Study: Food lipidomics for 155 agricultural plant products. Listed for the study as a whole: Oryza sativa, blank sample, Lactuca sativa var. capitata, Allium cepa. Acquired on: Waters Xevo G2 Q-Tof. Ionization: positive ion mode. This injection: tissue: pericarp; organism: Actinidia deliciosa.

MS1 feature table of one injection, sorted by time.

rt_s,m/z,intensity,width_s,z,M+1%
490,851.735,4.0e2,1,-,-
491,889.781,1.0e3,2,-,-
491,190.955,7.8e2,3,-,-
491,392.292,5.0e2,2,-,-
491,171.150,4.8e2,10,-,-
491,951.838,3.8e2,4,-,-
491,219.175,3.6e2,2,-,-
491,128.113,3.5e2,2,-,-
491,391.282,9.5e2,17,-,-
491,1027.824,4.5e2,3,-,-
491,1072.357,4.4e2,3,-,-
491,917.817,3.9e2,5,-,-
492,851.708,9.5e2,4,1,46
492,871.598,7.7e2,4,-,-
492,966.844,4.4e2,3,-,-
492,1022.915,4.2e2,5,-,-
493,988.830,8.8e2,7,-,-
493,835.744,5.4e2,5,-,-
493,885.751,4.4e2,3,-,-
493,929.815,3.3e2,7,1,56
494,1003.865,4.8e2,5,-,-
494,886.794,7.8e2,5,-,-
494,876.774,5.1e2,7,-,-
494,860.753,4.3e2,5,1,82
494,125.105,4.1e2,8,-,-
494,128.107,4.0e2,5,-,-
494,946.813,4.0e2,5,-,-
494,989.879,3.5e2,5,-,-
494,710.646,3.4e2,8,-,-
494,151.125,2.8e2,6,-,-
495,877.741,1.1e3,7,-,-
495,149.935,7.3e2,6,-,-
496,943.839,5.0e2,5,-,-
496,911.784,6.3e2,5,-,-
496,893.706,4.9e2,8,-,-
496,861.725,3.8e2,7,-,-
496,410.379,3.7e2,5,-,-
496,904.777,3.6e2,6,-,-
497,912.808,8.9e2,7,-,-
497,862.774,7.2e2,7,-,-
497,835.756,6.9e2,5,-,-
497,170.126,6.7e2,9,-,-
497,801.684,4.7e2,6,-,-
497,968.838,4.3e2,5,-,-
497,905.760,4.1e2,4,-,-
497,890.720,3.8e2,6,-,-
497,902.823,3.7e2,5,-,-
498,1014.865,1.0e3,7,1,46
499,111.094,5.2e2,10,-,-
499,798.742,3.3e2,9,-,-
499,837.766,3.0e2,10,-,-
500,655.605,1.1e3,4,-,-
500,814.688,1.1e3,7,-,-
500,910.792,1.0e3,6,-,-
500,415.321,7.4e2,5,1,44
500,888.803,4.3e2,7,-,-
500,391.281,1.0e3,7,-,-
500,903.745,9.1e2,7,-,-
500,921.796,7.4e2,5,1,66
500,188.959,5.7e2,9,-,-
500,952.827,4.0e2,5,1,50
500,937.785,3.2e2,6,-,-
500,788.695,2.9e2,3,-,-
501,813.679,5.3e2,5,-,-
501,1028.864,4.6e2,6,-,-
501,938.830,3.5e2,3,-,-
501,951.829,3.4e2,5,-,-
501,170.129,9.3e2,4,-,-
501,873.574,7.1e2,2,-,-
501,701.652,3.6e2,3,-,-
501,215.015,3.4e2,5,-,-
501,920.729,3.4e2,5,-,-
501,742.681,3.3e2,4,-,-
501,171.153,2.9e2,7,-,-
502,904.758,5.6e2,5,-,-
502,151.118,4.0e2,6,-,-
502,769.703,3.0e2,4,-,-
502,838.789,2.9e2,11,-,-
502,968.820,7.7e2,5,-,-
502,149.023,5.9e2,4,-,-
502,922.818,4.3e2,4,-,-
502,183.148,3.9e2,5,-,-
503,705.637,9.2e2,12,-,-
503,824.781,7.5e2,3,-,-
503,190.959,6.0e2,15,-,-
503,902.781,4.8e2,6,-,-
503,830.708,4.3e2,5,-,-
503,167.035,4.2e2,8,-,-
503,955.822,3.2e2,4,-,-
503,746.660,3.0e2,4,-,-
504,928.820,4.5e2,8,-,-
504,129.102,4.5e2,10,-,-
504,338.342,4.1e2,6,-,-
505,811.772,6.1e2,7,-,-
505,705.659,3.8e2,6,-,-
505,1202.323,3.4e2,3,-,-
505,850.772,5.2e2,2,-,-
505,1014.880,4.1e2,2,-,-
505,824.762,6.6e2,4,-,-
505,965.835,5.1e2,5,-,-
505,863.796,4.8e2,5,-,-
505,941.793,4.2e2,2,-,-
505,851.786,3.4e2,4,-,-
505,995.850,2.9e2,3,1,71
506,941.843,5.1e2,2,-,-
506,874.807,3.6e2,2,-,-
506,171.145,3.2e2,4,-,-
506,872.597,3.1e2,2,-,-
506,149.026,7.9e2,2,-,-
506,391.288,7.7e2,2,-,-
506,171.148,5.6e2,3,-,-
506,864.790,5.5e2,7,-,-
506,912.780,4.6e2,1,-,-
506,747.676,3.6e2,3,-,-
506,929.840,3.3e2,3,-,-
506,1203.340,6.0e2,5,1,70
506,891.822,4.9e2,2,-,-
506,919.729,3.3e2,3,-,-
507,942.848,3.2e2,3,-,-
507,968.853,6.7e2,4,-,-
507,889.762,5.5e2,3,-,-
507,828.697,4.8e2,2,-,-
507,427.370,4.8e2,2,-,-
507,169.128,6.5e2,2,-,-
507,927.810,5.9e2,5,-,-
507,852.792,4.1e2,2,-,-
507,853.707,3.8e2,2,-,-
507,142.124,3.3e2,6,-,-
507,824.803,3.1e2,3,-,-
507,850.753,7.0e2,3,-,-
507,864.797,5.2e2,5,-,-
507,995.873,4.3e2,1,-,-
507,741.684,3.2e2,2,-,-
507,926.784,2.9e2,3,1,54
508,699.654,9.8e2,7,-,-
508,188.959,6.5e2,11,-,-
508,871.544,5.1e2,3,-,-
508,797.751,4.1e2,2,-,-
508,688.494,3.4e2,2,-,-
508,151.118,3.0e2,2,-,-
508,863.802,4.7e2,3,-,-
508,796.733,3.6e2,2,-,-
508,854.728,5.6e2,2,-,-
508,876.739,4.1e2,2,-,-
508,928.848,3.9e2,2,-,-
508,796.752,3.7e2,3,-,-
508,1007.891,3.1e2,2,-,-
508,823.756,6.4e2,3,-,-
508,724.664,6.3e2,5,-,-
508,740.682,6.0e2,1,-,-
508,862.777,4.8e2,3,-,-
508,139.120,3.5e2,3,-,-
508,852.815,3.4e2,1,-,-
509,170.132,9.1e2,2,-,-
509,872.576,7.3e2,2,-,-
509,900.811,3.9e2,2,-,-
509,171.148,4.3e2,6,-,-
509,862.800,3.7e2,5,-,-
509,1086.893,3.7e2,4,-,-
509,1142.385,3.3e2,3,-,-
509,994.875,3.2e2,3,-,-
510,169.133,9.3e2,21,-,-
510,726.676,4.1e2,7,-,-
510,735.714,6.9e2,4,-,-
510,919.809,6.1e2,9,-,-
510,967.810,3.7e2,4,-,-
510,1005.899,3.5e2,1,-,-
510,171.132,3.0e2,2,-,-
510,813.771,2.9e2,2,-,-
510,190.952,5.4e2,3,-,-
510,992.859,5.1e2,4,-,-
510,1144.366,4.8e2,3,-,-
510,906.804,3.2e2,5,-,-
510,167.032,2.9e2,8,-,-
511,918.828,6.8e2,4,-,-
511,852.780,3.4e2,2,-,-
511,904.807,3.2e2,4,-,-
511,944.811,3.1e2,2,-,-
511,1142.359,2.9e2,4,-,-
511,990.878,5.2e2,4,-,-
511,1085.860,4.8e2,3,-,-
512,888.806,5.1e2,6,-,-
512,964.839,4.0e2,4,-,-
512,1145.361,2.9e2,2,-,-
512,880.742,9.0e2,3,-,-
512,903.820,7.6e2,12,-,-
512,950.820,6.2e2,4,1,86
512,891.798,4.5e2,5,-,-
512,1004.892,3.1e2,4,-,-
513,149.931,8.9e2,11,-,-
513,851.775,8.7e2,7,1,45
513,925.826,8.1e2,5,-,-
513,183.148,6.3e2,12,-,-
513,924.833,5.1e2,7,-,-
513,991.897,3.6e2,4,-,-
513,125.105,3.0e2,6,-,-
513,155.120,3.0e2,7,-,-
513,756.712,2.8e2,6,-,-
513,709.599,4.5e2,6,1,56
513,707.649,4.4e2,2,-,-
